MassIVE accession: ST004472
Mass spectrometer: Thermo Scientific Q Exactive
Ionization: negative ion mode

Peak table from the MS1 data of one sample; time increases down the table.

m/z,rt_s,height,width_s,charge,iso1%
239.997,118,3.4e5,12,1,13
217.976,118,9.0e4,9,-,-
473.282,119,1.6e5,9,1,31
220.968,119,5.4e4,10,-,-
200.986,120,2.0e5,11,1,9
179.002,120,5.3e4,10,-,-
309.174,120,5.0e4,9,-,-
215.997,121,2.4e5,12,1,7
218.979,121,1.4e5,10,-,-
158.987,121,5.6e4,10,-,-
547.282,121,5.2e4,9,1,35
187.007,122,6.5e4,9,-,-
176.909,122,5.2e4,13,-,-
250.145,123,1.8e5,9,1,13
499.149,123,6.6e4,8,1,16
328.065,123,4.9e4,9,-,-
241.976,123,4.9e4,12,-,-
146.908,123,1.1e5,21,-,-
224.002,123,1.0e5,9,-,-
485.133,123,6.6e4,7,1,17
212.002,125,6.7e4,14,-,-
148.906,125,5.1e4,19,-,-
283.110,125,1.7e5,7,1,15
229.958,125,1.1e5,12,-,-
227.997,125,6.5e4,11,-,-
230.997,125,5.8e4,12,-,-
230.013,127,9.9e4,11,1,12
188.002,127,8.1e4,11,1,12
307.158,127,7.1e4,6,-,-
156.012,127,6.3e4,10,-,-
300.870,127,4.8e4,17,-,-
243.992,128,2.6e5,12,1,8
188.905,129,7.7e4,19,-,-
224.997,129,5.2e4,11,-,-
270.008,129,4.3e4,21,-,-
239.013,129,3.5e5,11,1,8
217.017,130,2.3e5,11,1,9
126.859,130,4.3e4,18,-,-
203.002,132,1.4e5,10,1,8
259.969,132,6.4e4,13,-,-
126.953,134,1.2e5,11,-,-
248.080,134,2.0e5,6,2,24
239.129,134,1.2e5,6,1,12
497.167,134,4.1e4,5,-,-
99.006,136,4.2e4,81,-,-
196.994,137,1.2e5,79,-,-
194.906,137,1.1e5,14,-,-
181.017,137,6.9e4,6,-,-
96.960,138,3.0e5,3,-,-
137.024,138,1.2e5,11,-,-
84.951,138,5.5e4,11,-,-
246.008,138,4.0e5,13,-,-
82.954,138,1.5e5,11,-,-
171.012,139,3.6e5,7,1,7
295.609,141,7.0e4,7,2,31
367.358,141,6.0e4,6,1,25
327.233,142,2.8e5,6,1,21
339.326,143,8.9e4,6,1,21
150.056,143,5.9e4,22,-,-
263.013,143,5.2e4,7,-,-
76.970,144,2.3e5,23,-,-
278.000,144,7.9e4,16,-,-
110.958,144,2.1e5,7,-,-
329.248,144,8.4e4,5,1,23
297.279,144,8.0e4,6,-,-
168.066,144,5.6e4,13,-,-
309.279,144,5.6e4,4,-,-
182.046,145,4.3e5,8,1,8
379.252,145,2.1e5,5,-,-
305.248,145,7.3e4,5,-,-
177.996,145,5.7e4,5,-,-
357.937,145,5.3e4,12,-,-
128.035,145,5.3e4,25,-,-
343.285,145,2.7e5,4,1,19
567.535,145,1.2e5,3,1,42
107.050,145,6.9e4,9,-,-
124.984,145,6.5e4,11,-,-
307.264,145,4.9e4,3,-,-
284.940,145,4.3e4,6,-,-
248.149,145,4.3e4,6,-,-
101.024,146,3.4e5,23,-,-
138.056,146,1.1e5,8,-,-
134.894,146,1.0e5,33,-,-
287.611,146,9.7e4,5,-,-
284.419,146,9.3e4,3,-,-
284.112,146,9.0e4,5,-,-
209.129,146,6.4e4,6,-,-
118.918,146,4.7e4,12,-,-
116.934,147,2.2e5,5,-,-
149.009,147,1.7e5,2,-,-
91.022,147,1.2e5,4,-,-
267.232,147,5.9e4,5,-,-
309.170,147,4.7e4,6,-,-
539.503,147,2.4e5,4,1,42
95.025,147,1.7e5,3,-,-
393.241,147,6.7e4,6,-,-
380.255,147,4.1e4,6,-,-
253.217,148,3.4e5,5,1,17
351.220,148,3.3e5,5,1,12
511.472,148,2.9e5,4,1,45
339.927,148,9.4e4,16,-,-
258.921,148,8.2e4,88,-,-
301.238,148,6.5e4,5,-,-
187.097,148,5.9e4,6,-,-
275.045,148,5.8e4,8,-,-
277.217,148,5.4e4,6,-,-
258.240,148,5.1e4,5,-,-
91.055,148,4.4e4,6,-,-
251.013,148,1.2e5,8,1,21
171.102,148,1.1e5,7,-,-
146.966,149,2.2e5,20,-,-
149.024,149,1.5e5,10,-,-
236.078,149,6.9e4,5,-,-
201.149,150,9.1e4,5,-,-
915.598,150,7.7e4,8,-,-
969.222,150,4.7e4,7,1,67
195.114,150,4.4e4,5,-,-
91.022,150,4.6e5,4,-,-
299.201,150,3.5e5,6,1,25
894.204,150,7.7e4,6,1,74
180.030,150,6.6e4,12,-,-
239.129,150,4.2e4,13,-,-
356.171,151,2.0e5,6,1,20
301.217,151,1.9e5,11,1,25
221.154,151,1.4e5,6,-,-
277.181,151,7.2e4,6,-,-
329.152,151,4.6e4,4,-,-
236.105,151,2.0e5,5,-,-
968.222,151,5.2e4,7,-,-
916.601,151,4.1e4,7,-,-
255.364,152,2.5e5,3,1,18
773.587,152,1.2e5,6,1,59
820.186,152,9.1e4,6,1,71
501.431,152,6.8e4,8,1,39
220.147,152,6.1e4,6,-,-
297.243,152,4.6e5,6,1,18
221.082,152,2.1e5,5,-,-
213.186,152,1.8e5,6,1,14
746.168,152,8.3e4,8,1,57
305.023,152,7.6e4,6,-,-
312.908,152,4.1e4,13,-,-
697.291,153,2.7e5,7,1,30
431.139,153,1.1e5,8,-,-
669.531,153,7.8e4,7,1,44
253.123,153,7.1e4,5,-,-
605.478,153,5.4e4,7,-,-
120.045,153,5.0e4,13,-,-
473.399,154,4.2e5,7,1,32
599.488,154,3.8e5,8,1,40
459.326,154,1.9e5,6,1,36
655.551,154,1.1e5,7,1,34
711.289,154,9.0e4,7,-,-
188.951,154,8.6e4,5,-,-
698.286,154,7.9e4,7,1,45
571.457,154,7.6e4,7,1,39
672.149,154,7.6e4,6,1,56
519.347,154,6.2e4,7,1,41
533.420,154,6.1e4,8,1,32
671.546,154,6.1e4,9,1,46
621.473,154,5.5e4,8,-,-
391.288,154,5.5e4,29,-,-
190.948,154,5.2e4,5,-,-
179.038,154,3.4e5,66,-,-
155.027,154,1.0e5,28,-,-
74.990,154,1.0e5,6,-,-
163.061,154,5.6e4,6,-,-
729.588,154,4.9e4,7,1,55
505.105,154,4.3e4,5,-,-
233.154,155,4.3e5,7,1,14
585.328,155,1.0e5,6,1,38
748.147,155,5.6e4,7,1,49
295.228,155,4.5e4,9,-,-
711.447,155,4.2e4,6,-,-
701.557,155,9.5e4,7,1,42
598.130,155,6.2e4,6,1,54
313.257,155,4.7e4,6,-,-
173.118,155,4.2e4,6,-,-
269.212,156,3.7e5,5,1,17
445.084,156,2.1e5,12,-,-
238.943,156,1.1e5,7,-,-
595.541,156,1.0e5,5,1,38
239.179,156,8.9e4,10,-,-
207.165,156,7.3e4,5,-,-
390.240,156,7.1e4,6,-,-
168.030,156,7.1e4,6,-,-
674.128,156,6.8e4,7,1,44
524.111,156,5.6e4,8,-,-
142.051,156,5.1e4,7,-,-
431.087,157,3.7e5,6,1,16
443.247,157,3.5e5,8,1,21
537.147,157,1.2e5,5,-,-
655.421,157,6.8e4,6,1,47
365.117,157,6.7e4,6,-,-
387.061,157,4.1e4,6,-,-
250.145,157,2.9e5,6,1,15
185.154,157,2.5e5,6,1,11
291.196,157,2.4e5,6,1,15
311.201,157,1.8e5,6,1,22
132.045,157,1.5e5,62,-,-
450.060,157,5.0e4,10,-,-
150.009,158,2.3e5,12,-,-
95.025,158,1.9e5,17,-,-
147.012,158,1.1e5,8,-,-
299.259,158,1.0e5,8,-,-
600.109,158,6.8e4,6,1,48
226.061,158,5.2e4,11,-,-
165.894,158,5.1e4,5,-,-
225.062,158,4.1e5,12,1,8
74.990,158,1.9e5,4,-,-
99.926,158,4.7e4,26,-,-
142.917,159,2.9e5,5,-,-
283.080,159,2.5e5,7,1,19
357.068,159,1.9e5,7,1,16
219.175,159,1.4e5,9,1,17
151.006,159,1.3e5,13,-,-
505.176,159,1.0e5,7,1,22
388.096,159,9.5e4,11,-,-
294.931,159,5.5e4,4,-,-
135.945,159,5.1e4,15,-,-
143.912,159,4.4e4,5,-,-
169.849,159,4.2e4,5,-,-
140.919,159,2.7e5,5,-,-
254.882,159,1.9e5,6,-,-
501.416,159,1.6e5,6,1,34
191.107,159,6.7e4,31,-,-
330.861,159,4.3e4,3,-,-
242.176,160,3.6e5,6,1,14
225.007,160,2.5e5,6,-,-
252.884,160,2.0e5,6,-,-
247.170,160,8.3e4,6,-,-
526.090,160,7.7e4,3,-,-
450.092,160,7.5e4,6,-,-
436.040,160,5.2e4,3,-,-
249.051,160,5.1e4,6,-,-
296.929,160,4.3e4,5,-,-
473.384,161,2.9e5,6,1,32
537.201,161,1.4e5,6,-,-
349.055,161,8.0e4,3,-,-
150.013,161,7.7e4,8,-,-
446.084,161,6.4e4,11,-,-
163.896,161,5.3e4,7,-,-
168.037,161,5.1e4,12,-,-
200.093,161,4.8e4,6,-,-
108.021,161,4.1e4,17,-,-
387.097,161,3.5e5,15,-,-
241.039,161,3.2e5,5,-,-
521.082,161,1.9e5,11,1,38
317.072,161,1.5e5,6,-,-
253.144,161,1.3e5,4,-,-
336.327,161,1.2e5,6,-,-
357.014,161,1.2e5,5,-,-
431.032,161,9.7e4,6,-,-
267.054,161,9.1e4,6,-,-
239.165,161,7.7e4,3,-,-
449.043,161,6.6e4,4,-,-
377.039,161,5.7e4,5,-,-
156.998,161,5.6e4,44,-,-
119.976,161,5.5e4,6,-,-
218.896,161,5.0e4,6,-,-
235.134,161,4.8e4,4,-,-
250.981,161,4.4e4,5,-,-
159.066,161,4.1e4,15,-,-
74.990,162,3.7e5,3,-,-
93.001,162,2.0e5,6,-,-
281.106,162,1.9e5,6,-,-
92.021,162,1.5e5,5,-,-
507.084,162,1.0e5,7,-,-
389.094,162,1.0e5,8,-,-
416.022,162,9.5e4,5,-,-
194.905,162,7.8e4,7,-,-
120.020,162,7.4e4,36,-,-
420.250,162,6.8e4,5,-,-
75.962,162,6.4e4,4,-,-
507.030,162,6.1e4,5,-,-
316.057,162,5.1e4,8,-,-
211.134,162,3.3e5,7,1,19
271.228,162,2.0e5,4,-,-
93.019,162,1.6e5,4,-,-
116.928,162,1.5e5,33,-,-
210.931,162,1.3e5,4,-,-
463.095,162,1.1e5,5,-,-
529.446,162,1.1e5,2,-,-
91.957,162,1.0e5,6,-,-
369.051,162,1.0e5,5,-,-
467.255,162,8.5e4,4,-,-
209.154,162,7.7e4,4,-,-
524.269,162,7.2e4,3,-,-
521.170,163,4.6e5,6,-,-
515.431,163,4.5e5,3,1,30
265.075,163,3.3e5,35,-,-
389.076,163,3.2e5,7,1,29
75.008,163,2.9e5,20,-,-
208.934,163,2.8e5,5,-,-
267.090,163,2.5e5,16,-,-
226.024,163,2.4e5,3,-,-
431.337,163,2.4e5,6,1,33
454.170,163,2.3e5,6,-,-
402.294,163,1.4e5,5,-,-
92.050,163,1.4e5,3,-,-
498.274,163,1.3e5,3,-,-
467.243,163,1.2e5,4,-,-
302.165,163,1.2e5,2,-,-
253.075,163,1.2e5,3,-,-
80.940,163,1.1e5,8,-,-
235.181,163,1.1e5,11,-,-
471.255,163,1.1e5,2,-,-
78.941,163,1.0e5,8,-,-
448.327,163,1.0e5,2,-,-
523.149,163,9.7e4,5,-,-
465.258,163,9.0e4,4,-,-
85.999,163,8.2e4,13,-,-
119.947,163,4.6e4,17,-,-
164.035,163,2.9e5,6,-,-
74.990,163,2.9e5,2,-,-
539.251,163,2.0e5,4,-,-
333.091,163,1.7e5,4,-,-
457.225,163,1.3e5,5,-,-
436.244,163,1.1e5,3,-,-
352.213,163,5.0e4,10,-,-
225.999,163,4.3e4,4,-,-
421.308,164,3.9e5,6,1,35
110.958,164,2.9e5,10,-,-
722.598,164,2.9e5,4,-,-
456.169,164,2.4e5,6,-,-
167.020,164,1.6e5,5,-,-
192.048,164,1.3e5,3,-,-
377.274,164,1.3e5,8,-,-
613.541,164,1.1e5,4,-,-
239.940,164,1.1e5,4,-,-
242.063,164,8.5e4,8,-,-
401.290,165,4.6e5,6,-,-
373.062,165,3.0e5,7,1,17
300.026,165,3.0e5,8,-,-
400.306,165,2.5e5,7,1,37
597.367,165,2.2e5,3,-,-
100.737,165,1.8e5,8,-,-
393.028,165,1.8e5,5,-,-
479.126,165,1.7e5,4,-,-
412.197,165,1.4e5,4,-,-
379.262,165,1.2e5,4,-,-
77.453,165,4.1e4,4,-,-
358.304,165,4.0e5,7,-,-
116.928,165,3.4e5,5,-,-
569.336,165,1.7e5,4,-,-
393.525,165,1.6e5,8,-,-
163.076,165,1.5e5,3,-,-
415.306,165,1.4e5,6,-,-
95.952,165,1.0e5,8,-,-
300.080,165,9.9e4,3,-,-
92.021,165,5.9e4,3,-,-
122.024,165,4.4e4,8,-,-
440.228,166,4.3e5,7,-,-
172.958,166,3.9e5,14,-,-
512.267,166,1.7e5,4,-,-
206.009,166,1.6e5,3,-,-
791.551,166,1.3e5,5,-,-
112.971,166,9.8e4,10,-,-
75.145,166,6.2e4,6,-,-
666.535,166,4.3e5,5,-,-
179.035,166,3.6e5,11,-,-
243.053,166,3.0e5,6,-,-
269.248,166,2.9e5,8,-,-
375.024,166,1.4e5,9,-,-
436.272,166,1.4e5,2,-,-
365.023,166,1.1e5,3,-,-
94.083,166,5.1e4,5,-,-
418.055,167,3.4e5,4,-,-
222.923,167,2.5e5,4,-,-
199.134,167,1.8e5,3,-,-
137.986,167,1.6e5,2,-,-
241.217,167,1.3e5,8,-,-
417.224,167,1.2e5,8,-,-
497.126,167,1.1e5,6,-,-
122.975,167,1.1e5,6,-,-
227.022,167,1.0e5,7,-,-
97.450,167,8.0e4,8,-,-
77.934,167,5.9e4,7,-,-
237.149,167,5.7e4,10,-,-
119.035,167,4.8e4,18,-,-
112.015,167,4.6e4,12,-,-
373.260,167,3.3e5,8,1,13
372.275,167,3.0e5,8,-,-
130.944,167,2.0e5,16,-,-
250.002,167,1.2e5,9,-,-
390.112,167,5.3e4,2,-,-
297.243,168,3.5e5,6,1,27
459.332,168,2.4e5,7,-,-
409.254,168,1.3e5,4,-,-
434.275,168,1.2e5,5,-,-
213.051,168,1.0e5,8,-,-
203.082,168,9.8e4,4,-,-
315.063,168,5.4e4,5,-,-
407.256,169,2.5e5,6,-,-
371.281,169,2.2e5,8,-,-
257.237,169,1.7e5,10,-,-
316.057,169,1.2e5,4,-,-
149.060,169,1.1e5,10,-,-
365.468,169,7.7e4,7,-,-
369.250,169,7.2e4,4,-,-
437.303,169,1.0e5,3,-,-
